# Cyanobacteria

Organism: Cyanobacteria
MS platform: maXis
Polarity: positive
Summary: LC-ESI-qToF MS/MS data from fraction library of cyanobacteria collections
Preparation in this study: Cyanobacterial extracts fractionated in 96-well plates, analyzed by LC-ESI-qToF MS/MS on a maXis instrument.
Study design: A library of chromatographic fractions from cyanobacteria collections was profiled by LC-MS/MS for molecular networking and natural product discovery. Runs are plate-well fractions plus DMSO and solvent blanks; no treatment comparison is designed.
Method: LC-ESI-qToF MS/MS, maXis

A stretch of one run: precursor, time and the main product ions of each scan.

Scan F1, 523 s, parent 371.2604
107.0531 (4), 111.1166 (5), 158.9680 (4), 225.1941 (4), 271.1107 (5), 273.1067 (7), 299.2032 (4), 300.2205 (4), 301.2098 (14), 305.1857 (4), 327.2333 (4), 342.2079 (4), 352.9639 (5), 355.2729 (6), 368.4319 (7), 369.2378 (4), 369.3029 (4), 371.2555 (100)

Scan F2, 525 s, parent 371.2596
93.0647 (4), 157.1265 (4), 158.9278 (4), 179.0890 (4), 201.1645 (4), 220.9377 (5), 251.8629 (4), 255.2855 (4), 292.2226 (4), 297.1489 (4), 311.2790 (4), 355.1919 (4), 367.2651 (5), 368.4364 (4), 369.2501 (5), 369.2986 (4), 369.4279 (4), 371.2540 (100)

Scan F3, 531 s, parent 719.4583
184.0798 (5), 220.9468 (4), 371.2183 (100), 372.2245 (23), 372.2623 (12), 373.2268 (12), 374.2281 (6), 375.2914 (5), 385.1714 (5), 405.3365 (5), 414.7381 (6), 446.8903 (5), 447.9132 (4), 467.5448 (5), 590.7858 (5), 656.4035 (5), 673.2961 (4), 688.1565 (5)

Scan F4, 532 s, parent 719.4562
158.9580 (6), 163.1098 (6), 247.1446 (6), 287.2162 (8), 333.1242 (8), 370.2194 (10), 371.2202 (100), 372.2207 (47), 373.2234 (12), 391.2923 (6), 402.2969 (9), 418.8008 (7), 505.9113 (6), 510.8741 (6), 582.3124 (6), 651.4921 (6), 716.5035 (6), 717.2335 (6)

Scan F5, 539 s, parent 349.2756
99.1161 (2), 100.1186 (2), 111.0158 (2), 123.0403 (2), 125.0974 (2), 133.9798 (2), 149.0227 (23), 150.0267 (3), 164.1075 (2), 165.1570 (2), 207.1721 (3), 232.9346 (2), 233.1167 (2), 263.2003 (2), 270.2068 (2), 279.2348 (2), 347.2552 (21), 349.2722 (100)

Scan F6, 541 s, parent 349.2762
137.9105 (24), 141.0908 (23), 147.1156 (25), 149.0236 (100), 149.9826 (23), 150.0314 (33), 165.1238 (28), 176.0921 (29), 195.0665 (25), 197.2266 (24), 205.1698 (31), 207.1724 (43), 223.1678 (23), 237.0042 (24), 247.2195 (31), 305.2463 (60), 321.2166 (23), 347.2578 (66)

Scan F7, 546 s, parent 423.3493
142.9906 (4), 173.0236 (4), 183.0846 (4), 188.1166 (5), 215.0580 (4), 226.9507 (4), 273.0966 (4), 287.0675 (4), 288.9214 (4), 291.1891 (4), 309.2527 (5), 317.2198 (5), 347.2625 (4), 385.2304 (7), 401.1636 (4), 415.1631 (4), 421.3284 (4), 423.3432 (100)

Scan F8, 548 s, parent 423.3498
214.1282 (4), 220.9496 (3), 226.9806 (4), 280.1870 (3), 288.9270 (7), 313.0618 (3), 314.2038 (3), 345.2445 (3), 349.2655 (3), 368.2040 (3), 384.2421 (3), 385.2343 (13), 398.2157 (3), 420.2110 (3), 420.9415 (3), 421.0396 (3), 421.2341 (7), 423.3441 (100)

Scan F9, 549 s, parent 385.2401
107.0861 (3), 109.1029 (3), 160.9288 (3), 201.1280 (3), 201.1675 (3), 260.1707 (3), 285.1122 (3), 286.9836 (3), 308.8928 (3), 311.1845 (3), 342.2965 (3), 370.2004 (3), 376.6690 (4), 382.4398 (6), 383.1859 (3), 383.2845 (5), 383.4420 (3), 385.2352 (100)

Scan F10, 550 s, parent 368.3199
94.0717 (7), 114.1241 (7), 124.1223 (6), 135.1134 (6), 154.1572 (7), 161.1333 (7), 167.0373 (8), 188.1387 (6), 228.1937 (9), 244.1814 (7), 306.2611 (7), 320.8781 (7), 326.3108 (6), 327.2620 (9), 365.2704 (6), 366.1526 (6), 366.2691 (6), 368.3161 (100)

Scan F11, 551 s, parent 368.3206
129.1476 (5), 133.0945 (5), 141.9692 (5), 182.1535 (7), 190.1037 (6), 193.0455 (5), 245.2241 (5), 253.8814 (7), 263.2346 (5), 264.9431 (5), 280.2630 (14), 288.2018 (5), 300.2308 (7), 301.2179 (6), 326.3112 (9), 327.2765 (6), 327.3045 (7), 368.3155 (100)

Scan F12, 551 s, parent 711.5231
349.2703 (100), 350.2732 (29), 351.2776 (5), 385.2346 (41), 386.2383 (20)

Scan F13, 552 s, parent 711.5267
76.9590 (6), 163.1071 (6), 164.0081 (6), 165.0905 (5), 192.9376 (5), 236.1552 (9), 251.1464 (5), 287.1249 (8), 347.2542 (11), 349.2706 (100), 350.2719 (30), 385.2335 (66), 386.2358 (17), 403.2632 (6), 467.5443 (5), 474.3811 (7), 484.2322 (5), 709.4460 (5)

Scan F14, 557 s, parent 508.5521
158.9579 (8), 175.0690 (11), 203.1055 (9), 284.2882 (14), 288.9252 (9), 304.9006 (9), 375.9120 (10), 385.2257 (9), 405.1037 (8), 421.2355 (8), 435.2167 (11), 439.1531 (10), 466.2372 (14), 491.5205 (8), 506.0811 (9), 506.2915 (8), 506.5692 (8), 508.5482 (100)

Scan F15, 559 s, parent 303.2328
123.1177 (6), 135.1250 (6), 179.8624 (5), 183.1387 (5), 203.1795 (5), 216.1220 (5), 219.1107 (6), 229.1628 (7), 237.1148 (5), 239.2895 (5), 262.0295 (5), 281.2108 (5), 283.2368 (7), 285.1828 (5), 301.0903 (6), 301.1337 (11), 301.2125 (12), 303.2301 (100)

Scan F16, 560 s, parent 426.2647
100.9709 (8), 149.1285 (6), 158.9731 (8), 251.2048 (6), 251.8726 (5), 280.1239 (7), 288.9242 (7), 319.2281 (6), 325.2655 (5), 342.0131 (6), 347.2521 (10), 347.3149 (8), 348.2502 (6), 385.2358 (100), 385.3159 (11), 386.2400 (34), 387.2416 (18), 424.3951 (7)

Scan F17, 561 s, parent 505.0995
112.8752 (61), 147.1157 (54), 167.9825 (55), 227.1396 (72), 264.0887 (64), 264.1469 (54), 277.2168 (100), 353.2369 (50), 366.2324 (59), 371.1573 (55), 377.2175 (66), 385.2610 (72), 386.7585 (81), 425.1681 (78), 455.8876 (51), 465.1765 (57), 479.8282 (54), 502.3620 (62)

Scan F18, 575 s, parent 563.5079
173.0809 (4), 226.9516 (9), 231.1790 (4), 253.1020 (3), 281.0531 (3), 282.2756 (3), 294.9371 (5), 360.9190 (3), 362.9203 (7), 392.0712 (3), 424.8983 (8), 430.9250 (6), 499.3290 (3), 524.9353 (3), 544.3860 (4), 561.3900 (4), 561.5889 (3), 563.5010 (100)

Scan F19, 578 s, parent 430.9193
115.9898 (10), 129.0707 (8), 147.1253 (10), 158.9636 (24), 163.1073 (8), 226.9521 (100), 282.1893 (8), 320.8587 (11), 330.2522 (14), 348.2630 (10), 362.9189 (10), 375.7733 (9), 415.2609 (8), 427.3244 (8), 428.3069 (18), 428.7313 (7), 429.1975 (12), 429.3150 (13)

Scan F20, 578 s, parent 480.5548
158.9604 (7), 229.1175 (8), 242.2911 (9), 245.1962 (9), 262.0906 (9), 282.1659 (9), 286.9161 (8), 329.1334 (8), 363.2375 (9), 375.2450 (8), 396.3238 (12), 397.2723 (9), 413.2437 (8), 458.9864 (7), 478.3080 (7), 478.3647 (9), 480.5507 (100)

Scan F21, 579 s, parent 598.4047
131.0861 (5), 158.9669 (9), 245.2645 (5), 269.1186 (6), 271.1630 (6), 293.1452 (6), 312.3156 (6), 342.3660 (5), 394.8825 (6), 430.9151 (7), 460.9407 (5), 461.2655 (6), 595.3813 (12), 595.9235 (9), 596.3843 (6), 596.4128 (12), 596.6680 (5), 598.4006 (100)

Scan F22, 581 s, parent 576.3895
129.9856 (7), 158.9682 (7), 163.1147 (8), 182.0762 (8), 200.1270 (9), 295.1282 (9), 299.1660 (8), 317.1631 (8), 346.7880 (11), 355.0905 (8), 371.1669 (9), 421.2373 (8), 430.9052 (7), 561.3115 (8), 573.3537 (9), 573.4150 (11), 574.3956 (7), 576.3845 (100)

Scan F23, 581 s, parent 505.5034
129.9856 (43), 165.1263 (38), 176.9964 (41), 184.8897 (100), 197.0560 (42), 250.1129 (51), 256.2608 (42), 257.3117 (51), 269.1806 (39), 284.2948 (40), 285.2933 (39), 312.3120 (43), 385.0732 (43), 388.2744 (49), 399.2646 (43), 440.8102 (40), 474.7886 (46), 502.8402 (41)

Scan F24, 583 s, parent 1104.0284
563.5023 (100), 564.5046 (48), 565.5103 (14), 1003.7068 (4)

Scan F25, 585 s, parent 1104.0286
563.5029 (100), 564.5021 (34), 565.5093 (12), 566.5090 (4)

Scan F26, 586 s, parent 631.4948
122.0975 (6), 149.0290 (5), 157.1093 (6), 158.9620 (6), 160.1145 (5), 186.0998 (5), 226.9594 (10), 227.9660 (7), 273.1104 (5), 282.8888 (5), 301.2228 (7), 463.2990 (6), 530.5285 (5), 563.5016 (100), 564.5024 (41), 565.5040 (12), 575.7427 (5), 614.0607 (7)

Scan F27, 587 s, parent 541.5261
121.1009 (21), 135.1176 (17), 149.1313 (13), 429.4511 (12), 449.4364 (12), 450.4398 (10), 455.4612 (59), 456.4649 (40), 473.4680 (28), 479.4814 (12), 487.4885 (32), 488.4916 (26), 491.4782 (11), 505.4995 (100), 506.5021 (42), 507.5015 (15), 523.5101 (33), 524.5168 (21)

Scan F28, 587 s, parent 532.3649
177.1211 (22), 201.0885 (21), 226.9487 (44), 329.2527 (24), 339.2656 (19), 361.1507 (16), 395.7377 (16), 402.2851 (19), 441.2371 (25), 442.2451 (16), 453.4181 (21), 457.8446 (18), 506.2293 (20), 521.3781 (18), 522.3819 (18), 529.8041 (22), 530.3604 (19), 530.5346 (100)

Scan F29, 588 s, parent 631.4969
158.9679 (4), 226.9488 (7), 272.9392 (4), 275.1630 (5), 302.1513 (4), 362.9259 (10), 430.9157 (6), 563.5021 (100), 564.5030 (50), 565.5088 (15), 566.5250 (4)

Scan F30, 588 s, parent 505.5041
90.9686 (52), 122.1039 (57), 123.1242 (52), 133.0140 (49), 135.1156 (100), 161.8970 (61), 197.1008 (50), 256.2595 (64), 263.1256 (51), 284.2970 (78), 297.1832 (55), 304.2302 (50), 320.8618 (57), 455.4662 (84), 457.4767 (50), 484.2059 (50), 487.4919 (82), 488.4891 (59)

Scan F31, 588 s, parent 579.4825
112.1110 (14), 113.0951 (8), 143.0573 (10), 161.0927 (7), 184.8852 (8), 221.1119 (10), 256.2593 (7), 285.2530 (10), 301.2108 (8), 327.2043 (10), 354.2436 (8), 445.2883 (10), 541.4053 (9), 576.3809 (8), 576.6588 (9), 577.4141 (9), 577.8514 (11), 579.4768 (100)

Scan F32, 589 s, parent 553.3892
144.0826 (8), 145.1069 (8), 175.1374 (8), 185.1315 (7), 205.1641 (8), 221.1862 (7), 221.2217 (7), 281.9351 (7), 297.2244 (7), 475.4914 (8), 495.9070 (7), 506.5601 (7), 508.5476 (11), 513.1028 (7), 543.3754 (7), 550.5641 (7), 551.3558 (13), 553.3833 (100)

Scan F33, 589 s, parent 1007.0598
105.0670 (9), 123.1132 (8), 226.9493 (21), 443.0234 (8), 458.8965 (7), 463.7951 (7), 465.2299 (8), 466.5355 (100), 467.5382 (42), 468.5411 (10), 469.2608 (8), 527.8173 (8), 563.4938 (18), 564.4787 (8), 564.5086 (11), 586.0301 (8), 702.8776 (7), 872.8369 (8)

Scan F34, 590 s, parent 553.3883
117.0915 (7), 158.9599 (8), 173.1488 (7), 257.2440 (8), 286.3018 (7), 301.1719 (10), 318.9013 (8), 330.2271 (7), 359.2645 (10), 447.2967 (7), 505.5111 (7), 550.3030 (8), 550.6236 (7), 551.2185 (7), 551.3445 (10), 551.6279 (15), 551.8868 (11), 553.3807 (100)

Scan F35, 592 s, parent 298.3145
148.0027 (29), 153.1307 (38), 183.0737 (35), 184.8898 (25), 229.2155 (51), 256.2655 (35), 257.2463 (100), 259.2625 (25), 279.0750 (30)

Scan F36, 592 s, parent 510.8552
151.1546 (8), 158.9614 (12), 193.1171 (7), 194.9190 (7), 223.0724 (8), 225.0833 (8), 241.0902 (10), 256.2959 (10), 257.2527 (9), 278.2179 (9), 278.9022 (7), 364.8012 (7), 383.0955 (7), 441.2905 (11), 467.3497 (7), 476.2377 (7), 508.5438 (100), 508.5781 (87)

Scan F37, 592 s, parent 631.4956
125.0582 (5), 134.8703 (5), 158.0157 (5), 158.9634 (6), 220.9355 (7), 226.9538 (9), 229.1593 (5), 232.9831 (5), 362.9272 (7), 388.8586 (5), 403.9145 (5), 430.9093 (8), 433.2090 (5), 455.2752 (5), 563.4991 (100), 564.5057 (41), 565.5095 (15), 628.3988 (6)

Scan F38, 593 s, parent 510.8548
135.1135 (10), 226.9568 (9), 253.2928 (9), 256.2757 (7), 271.0651 (8), 278.7998 (10), 284.2865 (8), 302.1065 (7), 308.8824 (13), 413.2805 (7), 427.4345 (7), 446.8652 (8), 492.5689 (8), 499.8600 (9), 501.8330 (7), 508.3101 (8), 508.5464 (100), 509.2990 (12)

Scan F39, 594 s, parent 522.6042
107.0861 (4), 119.0880 (5), 121.1054 (5), 151.1475 (5), 188.1059 (5), 193.2004 (4), 250.0942 (4), 270.3194 (6), 389.3696 (4), 390.9577 (4), 455.4563 (6), 481.2548 (4), 487.4822 (7), 488.3324 (4), 505.2624 (4), 505.5033 (5), 520.4759 (4), 522.5975 (100)

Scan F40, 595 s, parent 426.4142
141.0956 (9), 151.1329 (11), 161.1080 (9), 171.1154 (9), 188.2369 (9), 235.2030 (9), 303.2269 (9), 321.2383 (43), 326.9166 (11), 327.2847 (16), 349.2704 (100), 350.2882 (9), 361.1846 (10), 366.2020 (11), 384.2032 (9), 387.1344 (9), 387.2362 (9), 426.4090 (69)

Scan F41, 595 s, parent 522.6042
125.1274 (53), 139.1438 (47), 161.1282 (60), 167.1812 (48), 259.2436 (60), 270.3142 (100), 273.7516 (47), 315.3088 (60), 320.8677 (64), 336.6640 (53), 345.3998 (56), 363.3701 (60), 373.3889 (55), 385.2448 (51), 400.2675 (57), 439.2008 (61), 487.4903 (79), 520.5810 (51)

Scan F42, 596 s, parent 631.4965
158.1060 (4), 158.9646 (7), 226.9531 (6), 288.8474 (4), 334.3056 (5), 410.4608 (4), 430.9095 (5), 563.5019 (100), 564.5016 (48), 565.5031 (11), 617.3089 (4)

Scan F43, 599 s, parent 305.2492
156.8944 (4), 172.1085 (4), 215.7706 (4), 219.8565 (4), 245.1023 (4), 303.1097 (3), 305.2447 (100)

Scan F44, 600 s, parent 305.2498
167.9978 (100), 189.1115 (96), 266.2759 (80), 303.1509 (69), 303.2242 (87)

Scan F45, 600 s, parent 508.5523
102.0917 (5), 144.1447 (5), 256.2620 (15), 257.2647 (13), 284.2916 (8), 285.3000 (5), 286.2958 (5), 306.8893 (6), 380.7077 (6), 439.1662 (6), 442.3198 (7), 470.7944 (5), 486.3101 (5), 492.5482 (5), 505.3209 (8), 505.3557 (7), 505.4913 (8), 508.5460 (100)

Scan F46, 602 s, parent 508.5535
188.0979 (47), 217.1532 (40), 225.0929 (40), 226.9497 (57), 256.2597 (95), 270.2794 (47), 284.2926 (55), 308.9909 (42), 340.3480 (54), 371.1700 (100), 413.2638 (85), 413.3979 (48), 429.3376 (48), 441.2583 (54), 441.3001 (43), 464.9410 (40), 506.2610 (52), 506.3013 (54)

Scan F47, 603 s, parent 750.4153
226.9502 (20), 233.1177 (9), 243.9486 (10), 284.8238 (12), 294.9377 (10), 301.1391 (9), 425.2941 (11), 479.2845 (9), 577.3489 (9), 638.9467 (9), 694.3417 (9), 705.7634 (10), 709.3804 (100), 710.3867 (71), 711.3812 (43), 712.3854 (27), 746.8557 (16), 747.8441 (14)

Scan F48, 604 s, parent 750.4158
164.0055 (9), 184.0715 (10), 216.9270 (12), 226.9511 (10), 301.2141 (9), 361.1652 (10), 362.9284 (8), 393.3013 (36), 413.2693 (10), 571.2375 (9), 611.9305 (12), 656.3209 (10), 709.3804 (100), 710.3837 (39), 711.3730 (89), 712.3762 (23), 746.8409 (14), 747.8547 (10)

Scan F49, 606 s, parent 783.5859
393.2973 (100), 394.2996 (19), 413.2656 (37), 414.2679 (11)

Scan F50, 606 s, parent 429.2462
105.0321 (42), 187.0966 (41), 204.9816 (42), 226.9498 (100), 242.0362 (39), 242.1260 (56), 243.1366 (44), 255.2133 (39), 286.3052 (48), 298.1299 (42), 299.3442 (52), 354.8533 (56), 363.6990 (40), 376.1539 (44), 386.2954 (39), 413.2599 (53), 414.2582 (42), 427.3043 (59)

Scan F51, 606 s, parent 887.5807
413.2658 (30), 414.2685 (7), 494.5629 (15), 495.2986 (100), 495.5650 (6), 496.3027 (33), 497.3066 (4), 591.2594 (5), 609.2690 (9), 885.5753 (5)

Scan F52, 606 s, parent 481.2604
128.1088 (4), 190.0220 (5), 413.2650 (100), 414.2698 (47), 415.2769 (6), 481.2596 (5)

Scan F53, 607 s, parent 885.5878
413.2649 (32), 414.2675 (7), 494.5631 (14), 495.2990 (100), 495.5677 (6), 496.3016 (27), 497.3040 (5), 609.2679 (5)

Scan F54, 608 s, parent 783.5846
301.1436 (5), 393.2969 (100), 394.2985 (32), 395.3062 (6), 413.2656 (48), 414.2679 (22)

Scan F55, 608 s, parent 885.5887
301.1430 (5), 413.2642 (38), 414.2675 (11), 494.5637 (31), 495.2986 (100), 495.5670 (13), 496.3008 (32), 497.3011 (8), 591.2579 (6), 609.2691 (10), 610.2666 (5)

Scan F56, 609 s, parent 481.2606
413.2650 (100), 414.2668 (32), 415.2697 (8)

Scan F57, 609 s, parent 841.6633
226.9469 (15), 301.1418 (9), 302.1411 (5), 362.9236 (5), 413.2649 (100), 414.2685 (27), 451.3748 (79), 452.3754 (15), 453.3805 (11), 566.8884 (8), 838.8311 (4)

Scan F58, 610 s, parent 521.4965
121.1030 (36), 180.9873 (33), 184.8903 (53), 194.0917 (33), 210.0788 (33), 252.1973 (37), 262.8993 (40), 320.8647 (63), 352.1037 (38), 388.8466 (34), 413.2576 (100), 413.3520 (42), 417.2576 (43), 451.3713 (78), 491.1359 (36), 503.2814 (49), 518.2132 (36), 519.5732 (37)

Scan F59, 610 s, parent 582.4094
158.9654 (69), 207.1382 (41), 214.1540 (43), 217.1466 (39), 242.9601 (40), 243.1804 (51), 320.0151 (42), 362.9295 (43), 399.6538 (51), 413.2680 (100), 442.8653 (43), 447.0742 (45), 447.9018 (64), 518.7570 (47), 571.3844 (45), 579.4729 (67), 580.3724 (60), 580.5608 (47)

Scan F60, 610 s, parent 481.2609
301.1407 (5), 413.2661 (100), 414.2690 (26), 479.3434 (5), 481.2677 (8)
